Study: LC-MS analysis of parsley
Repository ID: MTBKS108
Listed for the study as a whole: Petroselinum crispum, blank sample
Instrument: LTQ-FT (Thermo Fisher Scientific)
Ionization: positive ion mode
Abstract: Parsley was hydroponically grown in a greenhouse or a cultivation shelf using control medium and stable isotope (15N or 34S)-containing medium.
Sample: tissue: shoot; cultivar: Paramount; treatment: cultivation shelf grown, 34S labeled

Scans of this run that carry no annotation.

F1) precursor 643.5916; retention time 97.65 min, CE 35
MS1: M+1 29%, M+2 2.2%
342.133 [15]; 446.858 [26]; 469.347 [32]; 516.353 [17]; 543.992 [32]; 567.409 [21]; 608.349 [14]; 609.641 [12]; 626.438 [100]; 627.140 [66]

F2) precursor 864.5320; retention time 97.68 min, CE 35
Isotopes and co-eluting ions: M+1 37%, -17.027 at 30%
329.158 [5]; 457.455 [4]; 519.357 [4]; 552.391 [4]; 683.190 [14]; 743.309 [31]; 759.422 [4]; 779.720 [5]; 829.203 [9]; 847.300 [100]

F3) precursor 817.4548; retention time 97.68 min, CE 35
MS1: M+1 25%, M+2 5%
287.130 [23]; 507.322 [36]; 567.487 [53]; 601.376 [23]; 631.621 [21]; 654.607 [90]; 674.446 [23]; 775.049 [30]; 798.601 [100]; 799.719 [82]

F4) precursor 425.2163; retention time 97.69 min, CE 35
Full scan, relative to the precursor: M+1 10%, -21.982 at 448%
281.197 [8]; 327.258 [3]; 365.336 [100]; 369.369 [2]; 406.376 [3]; 407.422 [6]

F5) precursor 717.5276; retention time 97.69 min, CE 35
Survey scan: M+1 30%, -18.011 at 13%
355.279 [10]; 356.336 [6]; 421.722 [7]; 430.178 [6]; 491.430 [18]; 575.634 [26]; 576.594 [13]; 583.481 [100]; 681.590 [15]; 699.513 [56]

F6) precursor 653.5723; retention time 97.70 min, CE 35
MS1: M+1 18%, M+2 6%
271.089 [47]; 273.154 [17]; 355.367 [9]; 383.347 [33]; 401.219 [8]; 519.171 [15]; 520.224 [9]; 521.263 [34]; 567.246 [10]; 635.598 [100]

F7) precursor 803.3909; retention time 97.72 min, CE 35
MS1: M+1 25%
271.136 [100]; 313.247 [2]; 491.425 [13]; 492.431 [18]; 551.334 [3]; 552.418 [2]; 653.449 [6]; 671.401 [58]; 784.686 [2]; 785.613 [4]

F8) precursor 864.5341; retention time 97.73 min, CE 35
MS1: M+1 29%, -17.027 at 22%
293.219 [4]; 329.133 [7]; 373.461 [4]; 507.081 [4]; 665.363 [7]; 683.125 [21]; 729.889 [5]; 743.301 [20]; 845.544 [6]; 847.152 [100]

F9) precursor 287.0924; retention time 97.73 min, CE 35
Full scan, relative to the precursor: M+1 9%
201.008 [9]; 201.947 [3]; 203.001 [100]; 215.056 [5]; 217.118 [2]; 259.163 [9]

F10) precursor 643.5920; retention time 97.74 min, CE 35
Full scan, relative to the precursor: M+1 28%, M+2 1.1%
340.409 [19]; 379.092 [11]; 459.274 [12]; 500.570 [9]; 515.094 [9]; 535.520 [10]; 598.388 [12]; 608.792 [23]; 626.431 [100]; 627.364 [12]

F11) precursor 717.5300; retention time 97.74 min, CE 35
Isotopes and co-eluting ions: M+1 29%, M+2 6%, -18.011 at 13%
341.920 [5]; 430.354 [5]; 448.352 [4]; 565.103 [5]; 575.549 [25]; 576.629 [12]; 583.528 [100]; 657.275 [6]; 698.769 [7]; 699.489 [45]

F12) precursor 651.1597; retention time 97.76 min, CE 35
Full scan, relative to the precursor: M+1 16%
271.150 [100]; 403.142 [3]; 433.082 [4]; 475.264 [2]; 519.242 [70]; 565.163 [6]; 632.589 [3]

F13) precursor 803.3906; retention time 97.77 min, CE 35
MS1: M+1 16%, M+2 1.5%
271.053 [100]; 379.250 [2]; 383.226 [2]; 491.398 [10]; 492.395 [15]; 493.404 [3]; 551.474 [3]; 552.516 [3]; 653.404 [6]; 671.308 [65]

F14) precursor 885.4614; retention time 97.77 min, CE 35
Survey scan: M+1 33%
666.944 [4]; 704.364 [6]; 721.529 [100]; 722.629 [5]; 743.752 [3]; 750.466 [3]; 837.989 [4]; 839.608 [9]; 841.480 [3]; 867.165 [14]

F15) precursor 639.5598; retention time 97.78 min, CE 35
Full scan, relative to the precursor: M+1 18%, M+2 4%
337.316 [7]; 371.409 [12]; 387.223 [42]; 389.310 [100]; 404.956 [8]; 406.921 [70]; 425.294 [7]; 607.298 [11]; 611.597 [38]; 621.533 [92]

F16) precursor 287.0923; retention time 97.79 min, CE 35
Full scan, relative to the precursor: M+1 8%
201.029 [9]; 201.955 [3]; 202.976 [100]; 215.044 [6]; 259.129 [10]; 269.155 [3]

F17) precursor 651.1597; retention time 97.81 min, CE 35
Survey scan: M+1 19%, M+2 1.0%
271.069 [100]; 403.177 [2]; 433.139 [5]; 475.167 [3]; 519.112 [68]; 565.096 [6]; 632.613 [3]; 633.356 [2]

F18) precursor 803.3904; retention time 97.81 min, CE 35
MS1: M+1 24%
271.112 [100]; 491.367 [9]; 492.495 [12]; 552.392 [4]; 653.449 [6]; 671.291 [67]; 704.653 [4]; 784.627 [3]

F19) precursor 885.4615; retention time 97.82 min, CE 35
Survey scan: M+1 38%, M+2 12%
419.497 [3]; 422.839 [3]; 703.653 [4]; 718.644 [4]; 721.607 [100]; 722.724 [4]; 753.935 [4]; 840.777 [4]; 866.733 [5]; 867.387 [6]

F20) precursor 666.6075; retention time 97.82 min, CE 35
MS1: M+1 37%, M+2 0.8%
336.284 [11]; 385.321 [8]; 429.116 [9]; 457.545 [12]; 461.566 [12]; 595.413 [9]; 633.119 [8]; 635.293 [9]; 649.319 [100]; 650.613 [21]

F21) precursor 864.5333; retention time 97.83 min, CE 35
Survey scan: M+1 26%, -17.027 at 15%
483.464 [7]; 501.521 [7]; 665.468 [23]; 666.346 [14]; 683.329 [44]; 684.259 [5]; 828.845 [6]; 829.835 [6]; 847.171 [100]; 848.364 [51]

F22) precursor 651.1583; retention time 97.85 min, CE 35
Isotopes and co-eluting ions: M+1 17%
271.076 [100]; 403.323 [2]; 433.110 [5]; 475.169 [4]; 519.101 [71]; 565.178 [6]; 632.815 [5]

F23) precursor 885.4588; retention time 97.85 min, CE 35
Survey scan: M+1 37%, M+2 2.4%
641.627 [3]; 721.489 [100]; 751.637 [3]; 754.369 [3]; 808.472 [3]; 848.855 [2]; 866.910 [6]; 867.583 [8]

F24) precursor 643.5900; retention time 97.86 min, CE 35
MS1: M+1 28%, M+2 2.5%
335.670 [12]; 365.398 [18]; 371.923 [12]; 531.634 [12]; 533.121 [13]; 551.576 [12]; 558.035 [9]; 583.371 [26]; 625.524 [100]; 626.459 [11]

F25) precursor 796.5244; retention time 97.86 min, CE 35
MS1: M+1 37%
369.247 [32]; 519.559 [78]; 547.126 [54]; 613.224 [38]; 706.826 [34]; 737.574 [32]; 769.122 [34]; 773.002 [54]; 777.448 [78]; 778.378 [100]

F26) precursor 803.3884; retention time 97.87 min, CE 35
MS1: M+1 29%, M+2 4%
271.093 [100]; 272.140 [14]; 313.128 [2]; 383.277 [3]; 403.396 [3]; 653.435 [4]; 671.338 [58]; 672.405 [18]

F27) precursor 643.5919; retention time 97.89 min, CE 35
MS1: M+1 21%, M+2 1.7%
367.406 [12]; 371.247 [21]; 387.097 [11]; 398.339 [10]; 585.583 [14]; 594.145 [14]; 597.202 [11]; 607.510 [12]; 625.540 [100]; 626.467 [17]

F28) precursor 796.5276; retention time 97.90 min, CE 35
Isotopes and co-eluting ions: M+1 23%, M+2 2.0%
458.207 [32]; 521.085 [31]; 536.922 [37]; 580.543 [39]; 616.272 [33]; 669.643 [43]; 670.540 [35]; 777.721 [100]; 778.622 [59]; 779.995 [28]

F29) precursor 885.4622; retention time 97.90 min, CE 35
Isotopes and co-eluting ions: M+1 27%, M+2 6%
273.155 [6]; 356.124 [4]; 518.740 [4]; 713.519 [4]; 721.459 [100]; 722.493 [56]; 827.818 [6]; 839.511 [5]; 867.830 [6]; 868.688 [6]

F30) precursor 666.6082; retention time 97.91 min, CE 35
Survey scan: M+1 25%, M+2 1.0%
287.053 [22]; 495.414 [23]; 496.372 [17]; 535.225 [17]; 621.282 [14]; 625.510 [19]; 635.550 [31]; 641.098 [25]; 649.436 [100]; 650.659 [18]

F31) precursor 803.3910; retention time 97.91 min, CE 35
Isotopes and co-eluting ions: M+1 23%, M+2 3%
271.069 [100]; 272.180 [12]; 653.543 [5]; 671.321 [62]; 672.294 [18]; 785.455 [3]

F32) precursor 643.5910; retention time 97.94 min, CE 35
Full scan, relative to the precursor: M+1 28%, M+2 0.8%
372.082 [25]; 446.109 [25]; 508.544 [20]; 581.331 [19]; 583.749 [31]; 593.461 [30]; 600.072 [19]; 608.138 [17]; 625.231 [100]; 625.953 [23]

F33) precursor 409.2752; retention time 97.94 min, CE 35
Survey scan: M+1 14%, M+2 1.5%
199.148 [24]; 201.050 [27]; 221.124 [74]; 280.293 [46]; 287.302 [28]; 300.314 [49]; 353.258 [24]; 377.313 [37]; 390.744 [39]; 391.472 [100]

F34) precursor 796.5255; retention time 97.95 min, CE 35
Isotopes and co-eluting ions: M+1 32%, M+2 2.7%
327.203 [29]; 368.358 [31]; 460.670 [29]; 519.535 [36]; 540.070 [28]; 546.642 [60]; 632.541 [31]; 633.699 [30]; 709.987 [30]; 778.352 [100]

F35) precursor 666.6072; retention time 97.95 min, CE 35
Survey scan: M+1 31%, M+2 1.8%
287.025 [12]; 311.253 [14]; 355.089 [13]; 429.126 [15]; 465.225 [15]; 538.833 [23]; 566.704 [20]; 638.574 [21]; 649.563 [100]; 650.573 [14]

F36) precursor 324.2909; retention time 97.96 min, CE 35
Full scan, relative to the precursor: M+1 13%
212.126 [4]; 245.266 [12]; 263.254 [8]; 268.183 [100]; 306.335 [27]

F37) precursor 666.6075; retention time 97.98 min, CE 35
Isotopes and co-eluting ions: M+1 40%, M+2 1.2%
360.805 [72]; 484.682 [50]; 522.592 [41]; 581.561 [48]; 586.604 [42]; 613.123 [79]; 635.184 [37]; 647.594 [90]; 648.584 [100]; 649.636 [53]

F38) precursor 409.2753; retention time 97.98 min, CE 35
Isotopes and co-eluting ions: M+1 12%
201.090 [20]; 209.100 [24]; 221.123 [81]; 280.292 [26]; 287.308 [26]; 300.325 [49]; 353.239 [17]; 377.227 [30]; 390.347 [17]; 391.301 [100]

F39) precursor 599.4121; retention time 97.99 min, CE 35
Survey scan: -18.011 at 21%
221.187 [13]; 299.316 [20]; 361.278 [14]; 379.287 [18]; 415.358 [33]; 515.524 [35]; 516.544 [38]; 564.467 [23]; 581.531 [17]; 582.509 [100]

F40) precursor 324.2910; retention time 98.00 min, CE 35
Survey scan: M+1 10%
189.187 [3]; 212.090 [4]; 245.269 [16]; 263.289 [11]; 268.129 [100]; 306.303 [36]; 307.383 [28]

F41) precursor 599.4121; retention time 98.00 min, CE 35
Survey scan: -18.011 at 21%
221.054 [12]; 223.225 [7]; 373.330 [8]; 441.533 [9]; 459.320 [7]; 507.335 [25]; 515.415 [71]; 555.012 [6]; 563.528 [19]; 581.452 [100]

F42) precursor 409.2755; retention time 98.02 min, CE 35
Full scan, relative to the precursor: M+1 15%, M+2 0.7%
201.162 [25]; 209.137 [26]; 221.167 [100]; 229.139 [18]; 287.254 [28]; 300.250 [36]; 353.313 [17]; 377.259 [25]; 390.473 [20]; 391.439 [89]

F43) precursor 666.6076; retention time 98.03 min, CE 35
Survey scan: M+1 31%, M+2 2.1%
330.246 [20]; 461.754 [28]; 473.765 [24]; 599.443 [20]; 613.718 [24]; 634.191 [24]; 643.438 [22]; 647.815 [44]; 648.613 [100]; 649.432 [26]

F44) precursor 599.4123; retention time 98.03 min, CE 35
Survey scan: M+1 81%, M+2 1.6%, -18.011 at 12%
221.098 [21]; 299.341 [10]; 415.331 [17]; 507.404 [17]; 508.360 [14]; 515.407 [31]; 516.382 [45]; 557.446 [14]; 581.564 [38]; 582.572 [100]

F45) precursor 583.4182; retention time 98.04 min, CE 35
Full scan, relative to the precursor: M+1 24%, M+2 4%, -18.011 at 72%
295.212 [7]; 361.305 [23]; 417.480 [6]; 425.434 [9]; 429.423 [13]; 447.650 [6]; 491.370 [12]; 507.518 [8]; 547.456 [7]; 565.438 [100]

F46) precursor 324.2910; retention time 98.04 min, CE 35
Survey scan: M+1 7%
212.102 [5]; 245.215 [16]; 263.234 [9]; 268.200 [100]; 306.292 [34]

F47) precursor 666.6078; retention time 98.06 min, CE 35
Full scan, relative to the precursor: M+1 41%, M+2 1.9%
242.025 [13]; 258.292 [16]; 506.332 [16]; 571.507 [13]; 581.312 [22]; 599.487 [23]; 637.787 [16]; 648.587 [100]; 649.847 [29]; 650.659 [13]

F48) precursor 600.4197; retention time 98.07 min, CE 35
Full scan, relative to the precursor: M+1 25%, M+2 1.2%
221.162 [20]; 255.159 [18]; 379.207 [20]; 415.117 [31]; 515.528 [35]; 516.496 [37]; 539.230 [26]; 557.352 [32]; 581.444 [58]; 582.437 [100]

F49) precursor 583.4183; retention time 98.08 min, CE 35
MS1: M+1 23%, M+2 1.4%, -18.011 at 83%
331.318 [8]; 361.416 [21]; 365.291 [8]; 371.185 [8]; 387.383 [8]; 417.183 [10]; 485.667 [9]; 539.289 [9]; 564.627 [31]; 565.573 [100]

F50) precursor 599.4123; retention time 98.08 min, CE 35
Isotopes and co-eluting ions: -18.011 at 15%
221.179 [19]; 233.122 [8]; 286.128 [7]; 372.924 [6]; 391.343 [6]; 507.526 [30]; 515.458 [38]; 541.657 [7]; 563.573 [15]; 581.488 [100]

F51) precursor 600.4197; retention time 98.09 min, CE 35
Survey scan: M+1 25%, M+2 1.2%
415.304 [15]; 509.340 [16]; 516.264 [10]; 517.491 [14]; 539.481 [10]; 557.488 [10]; 558.216 [17]; 565.603 [9]; 582.766 [32]; 583.432 [100]

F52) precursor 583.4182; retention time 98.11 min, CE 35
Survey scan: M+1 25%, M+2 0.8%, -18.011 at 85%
221.080 [7]; 361.286 [24]; 399.380 [8]; 401.413 [7]; 423.256 [8]; 443.351 [11]; 491.386 [14]; 547.561 [8]; 564.447 [18]; 565.539 [100]

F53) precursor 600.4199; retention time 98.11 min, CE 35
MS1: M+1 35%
225.134 [15]; 234.276 [15]; 300.177 [17]; 379.444 [16]; 508.314 [18]; 540.669 [27]; 558.824 [15]; 565.544 [25]; 582.767 [52]; 583.578 [100]

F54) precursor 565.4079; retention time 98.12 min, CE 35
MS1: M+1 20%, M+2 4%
271.122 [100]; 275.345 [5]; 279.156 [4]; 287.116 [4]; 343.370 [16]; 359.402 [6]; 433.173 [42]; 507.563 [5]; 546.833 [8]; 547.539 [51]

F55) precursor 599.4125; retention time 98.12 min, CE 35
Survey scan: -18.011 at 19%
221.018 [16]; 261.240 [6]; 364.812 [7]; 377.063 [6]; 391.326 [8]; 489.591 [5]; 507.540 [32]; 515.463 [22]; 563.396 [15]; 581.479 [100]

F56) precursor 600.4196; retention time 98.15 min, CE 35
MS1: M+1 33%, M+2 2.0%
187.129 [8]; 221.216 [8]; 269.212 [8]; 270.239 [9]; 366.429 [10]; 540.350 [26]; 558.372 [16]; 565.520 [20]; 582.820 [22]; 583.541 [100]

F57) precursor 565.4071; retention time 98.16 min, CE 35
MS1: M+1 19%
271.160 [100]; 343.230 [6]; 359.403 [4]; 399.471 [5]; 425.477 [7]; 433.192 [44]; 491.438 [4]; 529.607 [5]; 546.786 [5]; 547.459 [38]

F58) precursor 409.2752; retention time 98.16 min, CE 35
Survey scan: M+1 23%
201.118 [22]; 202.191 [24]; 207.114 [22]; 221.036 [54]; 222.194 [34]; 287.350 [28]; 300.243 [27]; 301.204 [26]; 391.314 [100]; 392.292 [97]

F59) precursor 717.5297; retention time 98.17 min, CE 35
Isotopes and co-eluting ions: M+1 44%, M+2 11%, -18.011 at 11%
429.193 [11]; 439.486 [9]; 491.547 [7]; 509.321 [8]; 519.369 [70]; 575.662 [21]; 576.592 [10]; 583.531 [100]; 699.048 [21]; 699.662 [21]

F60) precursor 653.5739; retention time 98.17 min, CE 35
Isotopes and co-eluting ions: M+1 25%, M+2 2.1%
271.129 [66]; 272.204 [33]; 273.111 [30]; 383.359 [46]; 401.341 [9]; 519.119 [15]; 520.188 [18]; 521.240 [85]; 593.954 [12]; 635.619 [100]

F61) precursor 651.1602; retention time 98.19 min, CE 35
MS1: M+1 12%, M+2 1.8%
271.077 [100]; 433.183 [5]; 475.185 [3]; 519.179 [67]; 565.165 [7]; 632.777 [3]; 633.478 [2]

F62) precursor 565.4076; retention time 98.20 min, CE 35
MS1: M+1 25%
271.110 [100]; 297.183 [4]; 343.288 [12]; 359.385 [6]; 399.418 [5]; 411.451 [4]; 433.212 [48]; 509.399 [7]; 546.575 [6]; 547.492 [47]

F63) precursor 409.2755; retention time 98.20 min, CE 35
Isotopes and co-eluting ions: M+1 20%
159.113 [27]; 209.133 [25]; 221.208 [63]; 222.134 [39]; 288.196 [24]; 300.222 [35]; 301.171 [30]; 335.220 [24]; 391.371 [100]; 392.313 [100]

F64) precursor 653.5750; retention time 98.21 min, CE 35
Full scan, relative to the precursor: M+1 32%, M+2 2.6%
271.171 [57]; 272.149 [36]; 273.130 [20]; 383.287 [58]; 389.292 [16]; 401.445 [20]; 520.208 [36]; 521.202 [58]; 634.591 [14]; 635.611 [100]

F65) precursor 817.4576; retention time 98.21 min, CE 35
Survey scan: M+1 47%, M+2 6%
286.996 [14]; 327.078 [13]; 539.306 [100]; 631.385 [15]; 655.552 [15]; 731.504 [84]; 781.504 [16]; 798.353 [34]; 798.995 [54]; 800.230 [14]

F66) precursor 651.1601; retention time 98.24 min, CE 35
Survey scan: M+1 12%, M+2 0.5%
271.133 [100]; 403.268 [2]; 433.144 [5]; 475.154 [3]; 519.217 [73]; 565.073 [5]; 632.484 [3]; 633.357 [3]

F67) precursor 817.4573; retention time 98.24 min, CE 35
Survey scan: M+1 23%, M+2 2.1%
287.051 [63]; 539.447 [100]; 609.404 [35]; 631.706 [37]; 682.596 [25]; 691.757 [27]; 728.757 [23]; 731.525 [88]; 797.439 [20]; 798.763 [66]

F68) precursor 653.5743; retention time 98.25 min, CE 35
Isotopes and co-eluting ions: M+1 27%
271.174 [61]; 272.218 [25]; 273.128 [19]; 355.418 [10]; 383.387 [47]; 401.367 [25]; 403.340 [18]; 520.402 [27]; 521.251 [51]; 635.602 [100]

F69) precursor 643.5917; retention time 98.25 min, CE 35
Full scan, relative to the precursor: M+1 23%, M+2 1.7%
320.382 [15]; 459.505 [25]; 511.575 [13]; 547.002 [14]; 557.427 [13]; 562.163 [15]; 595.464 [15]; 601.475 [12]; 626.515 [56]; 627.418 [100]

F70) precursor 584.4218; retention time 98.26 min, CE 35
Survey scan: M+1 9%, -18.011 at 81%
225.135 [7]; 277.295 [9]; 343.282 [9]; 361.378 [26]; 417.425 [8]; 541.821 [7]; 547.575 [20]; 565.531 [100]; 566.615 [49]; 567.385 [8]

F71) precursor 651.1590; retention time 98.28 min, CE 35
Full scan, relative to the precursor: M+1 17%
271.087 [100]; 433.121 [3]; 475.171 [4]; 519.143 [64]; 565.312 [6]; 632.711 [3]

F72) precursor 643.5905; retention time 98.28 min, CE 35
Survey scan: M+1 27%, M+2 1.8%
335.416 [41]; 357.429 [11]; 367.176 [11]; 479.535 [11]; 529.559 [14]; 569.775 [10]; 581.736 [12]; 613.440 [8]; 625.280 [100]; 626.020 [18]

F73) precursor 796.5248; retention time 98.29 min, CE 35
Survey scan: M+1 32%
588.051 [26]; 632.268 [57]; 710.755 [23]; 734.575 [27]; 746.334 [23]; 749.630 [46]; 751.506 [65]; 761.277 [25]; 778.146 [74]; 778.837 [100]

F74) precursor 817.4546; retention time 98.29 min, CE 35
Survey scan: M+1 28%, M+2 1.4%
327.285 [14]; 359.011 [13]; 535.341 [22]; 539.379 [100]; 682.905 [19]; 731.527 [40]; 782.101 [11]; 798.748 [43]; 799.687 [28]; 800.595 [28]

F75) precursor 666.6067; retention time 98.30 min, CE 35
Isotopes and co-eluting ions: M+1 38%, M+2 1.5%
215.071 [17]; 285.220 [19]; 287.019 [24]; 311.660 [20]; 428.852 [22]; 437.726 [27]; 477.214 [17]; 589.413 [18]; 649.478 [100]; 650.527 [72]

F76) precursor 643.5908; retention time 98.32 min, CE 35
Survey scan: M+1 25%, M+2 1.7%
335.258 [18]; 456.808 [10]; 479.210 [11]; 521.611 [9]; 549.597 [9]; 565.286 [15]; 583.362 [8]; 598.395 [11]; 611.827 [8]; 625.474 [100]

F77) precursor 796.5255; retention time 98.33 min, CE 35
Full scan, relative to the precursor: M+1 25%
325.373 [19]; 614.690 [15]; 634.477 [26]; 642.568 [14]; 707.678 [19]; 724.290 [15]; 734.398 [18]; 747.823 [16]; 763.654 [15]; 778.531 [100]

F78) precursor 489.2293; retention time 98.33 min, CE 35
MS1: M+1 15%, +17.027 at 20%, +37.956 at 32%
229.076 [19]; 232.933 [12]; 293.142 [76]; 351.391 [9]; 369.156 [33]; 383.246 [100]; 438.940 [19]; 443.172 [11]; 470.745 [38]; 471.486 [47]

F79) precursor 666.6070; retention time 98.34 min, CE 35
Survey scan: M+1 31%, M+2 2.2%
285.045 [18]; 287.269 [15]; 336.963 [14]; 535.469 [15]; 618.668 [15]; 621.921 [13]; 637.507 [15]; 649.229 [100]; 649.956 [31]; 650.817 [15]

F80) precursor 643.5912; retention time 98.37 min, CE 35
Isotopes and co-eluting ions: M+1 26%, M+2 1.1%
425.299 [20]; 509.470 [22]; 515.333 [15]; 549.558 [23]; 571.658 [14]; 597.833 [14]; 599.439 [38]; 601.607 [18]; 607.352 [18]; 625.392 [100]

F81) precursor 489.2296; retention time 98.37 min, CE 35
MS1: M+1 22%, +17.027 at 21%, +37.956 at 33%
247.138 [32]; 263.081 [32]; 293.026 [34]; 327.337 [22]; 359.353 [18]; 369.195 [49]; 383.253 [100]; 400.710 [26]; 470.343 [22]; 471.292 [49]

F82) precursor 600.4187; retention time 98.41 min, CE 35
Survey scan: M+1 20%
233.255 [24]; 343.227 [14]; 347.193 [13]; 365.393 [18]; 541.575 [14]; 557.317 [28]; 563.704 [15]; 564.493 [20]; 581.501 [68]; 582.461 [100]

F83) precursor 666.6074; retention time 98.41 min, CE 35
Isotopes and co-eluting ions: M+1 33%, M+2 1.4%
429.125 [13]; 466.296 [14]; 475.108 [13]; 568.393 [15]; 581.547 [29]; 610.656 [14]; 622.637 [17]; 631.721 [14]; 648.581 [100]; 649.553 [19]

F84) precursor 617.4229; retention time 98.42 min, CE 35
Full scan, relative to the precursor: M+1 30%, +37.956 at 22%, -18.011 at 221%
221.218 [10]; 251.001 [7]; 327.389 [8]; 363.184 [7]; 391.463 [17]; 525.634 [7]; 545.511 [8]; 581.659 [25]; 598.912 [46]; 599.546 [100]

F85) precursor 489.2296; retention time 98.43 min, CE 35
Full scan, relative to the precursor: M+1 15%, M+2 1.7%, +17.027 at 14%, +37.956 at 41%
197.195 [28]; 228.943 [40]; 233.211 [23]; 247.161 [19]; 265.011 [17]; 293.158 [57]; 369.438 [32]; 383.254 [90]; 470.689 [92]; 471.529 [100]

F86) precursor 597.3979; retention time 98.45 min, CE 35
221.082 [9]; 247.252 [7]; 377.330 [16]; 417.359 [12]; 431.379 [13]; 507.452 [15]; 515.519 [9]; 541.627 [12]; 563.453 [17]; 581.505 [100]

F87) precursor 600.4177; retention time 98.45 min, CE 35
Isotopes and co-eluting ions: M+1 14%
221.040 [13]; 233.194 [18]; 365.335 [16]; 377.305 [33]; 378.445 [22]; 507.382 [15]; 515.421 [16]; 564.547 [25]; 581.505 [66]; 582.525 [100]

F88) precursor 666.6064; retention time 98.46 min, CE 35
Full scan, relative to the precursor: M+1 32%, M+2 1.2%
311.731 [38]; 373.363 [57]; 552.383 [59]; 554.443 [76]; 599.663 [68]; 606.503 [65]; 608.562 [43]; 630.340 [70]; 635.424 [86]; 648.569 [100]

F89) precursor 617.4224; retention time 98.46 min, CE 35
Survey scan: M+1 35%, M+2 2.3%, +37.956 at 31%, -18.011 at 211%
221.049 [4]; 327.357 [6]; 407.713 [5]; 525.361 [11]; 541.647 [4]; 571.718 [6]; 581.214 [16]; 589.658 [4]; 592.492 [7]; 599.395 [100]

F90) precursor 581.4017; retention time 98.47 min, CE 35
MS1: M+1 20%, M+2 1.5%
209.087 [8]; 285.222 [8]; 295.183 [7]; 413.467 [21]; 417.244 [9]; 435.520 [10]; 481.389 [13]; 539.475 [10]; 545.539 [11]; 563.309 [100]

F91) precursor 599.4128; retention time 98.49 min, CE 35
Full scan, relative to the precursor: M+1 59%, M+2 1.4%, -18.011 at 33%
311.197 [10]; 377.301 [24]; 417.361 [11]; 431.464 [18]; 459.361 [10]; 507.457 [16]; 515.487 [11]; 541.484 [16]; 563.401 [13]; 581.415 [100]

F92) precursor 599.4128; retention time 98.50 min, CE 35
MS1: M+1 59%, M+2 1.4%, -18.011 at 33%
233.207 [16]; 377.282 [23]; 417.417 [15]; 418.474 [15]; 431.497 [16]; 515.411 [31]; 541.575 [21]; 564.371 [18]; 581.523 [81]; 582.422 [100]

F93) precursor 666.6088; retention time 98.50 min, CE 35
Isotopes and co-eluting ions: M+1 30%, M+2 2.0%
504.147 [13]; 561.141 [13]; 582.119 [16]; 606.290 [22]; 610.707 [33]; 613.643 [13]; 617.144 [16]; 635.619 [27]; 648.470 [100]; 649.647 [16]

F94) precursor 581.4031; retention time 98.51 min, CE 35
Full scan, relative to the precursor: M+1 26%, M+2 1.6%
221.093 [7]; 287.286 [7]; 395.463 [10]; 413.313 [14]; 479.571 [9]; 481.563 [8]; 505.377 [9]; 523.506 [8]; 535.629 [12]; 563.334 [100]

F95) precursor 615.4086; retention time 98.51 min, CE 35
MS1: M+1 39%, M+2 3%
223.213 [4]; 377.418 [5]; 387.290 [5]; 389.329 [6]; 407.364 [4]; 429.464 [14]; 539.453 [8]; 557.529 [8]; 579.649 [7]; 597.381 [100]

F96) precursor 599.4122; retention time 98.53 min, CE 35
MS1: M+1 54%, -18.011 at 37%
365.248 [17]; 377.348 [29]; 383.291 [18]; 431.379 [25]; 507.433 [17]; 515.514 [23]; 541.478 [20]; 563.458 [25]; 580.862 [27]; 581.518 [100]

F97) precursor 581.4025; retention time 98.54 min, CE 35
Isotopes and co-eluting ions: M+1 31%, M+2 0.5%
207.150 [7]; 275.200 [9]; 395.412 [8]; 413.407 [17]; 417.212 [10]; 441.339 [7]; 505.570 [14]; 523.446 [9]; 539.587 [12]; 563.433 [100]

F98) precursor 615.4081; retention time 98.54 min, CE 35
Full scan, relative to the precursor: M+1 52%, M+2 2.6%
220.930 [9]; 387.468 [5]; 389.334 [4]; 429.438 [11]; 447.277 [8]; 509.444 [5]; 523.537 [9]; 557.628 [12]; 579.469 [4]; 597.381 [100]

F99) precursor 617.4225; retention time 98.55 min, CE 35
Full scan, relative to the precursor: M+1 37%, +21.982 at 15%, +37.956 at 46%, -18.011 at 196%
209.143 [10]; 239.176 [8]; 255.282 [10]; 275.285 [13]; 439.159 [14]; 440.988 [8]; 481.355 [8]; 582.415 [29]; 599.651 [70]; 600.433 [100]

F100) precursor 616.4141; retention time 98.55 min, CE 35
262.247 [9]; 287.202 [8]; 299.273 [10]; 364.349 [8]; 429.369 [10]; 523.563 [12]; 557.570 [21]; 580.439 [12]; 597.483 [70]; 598.461 [100]
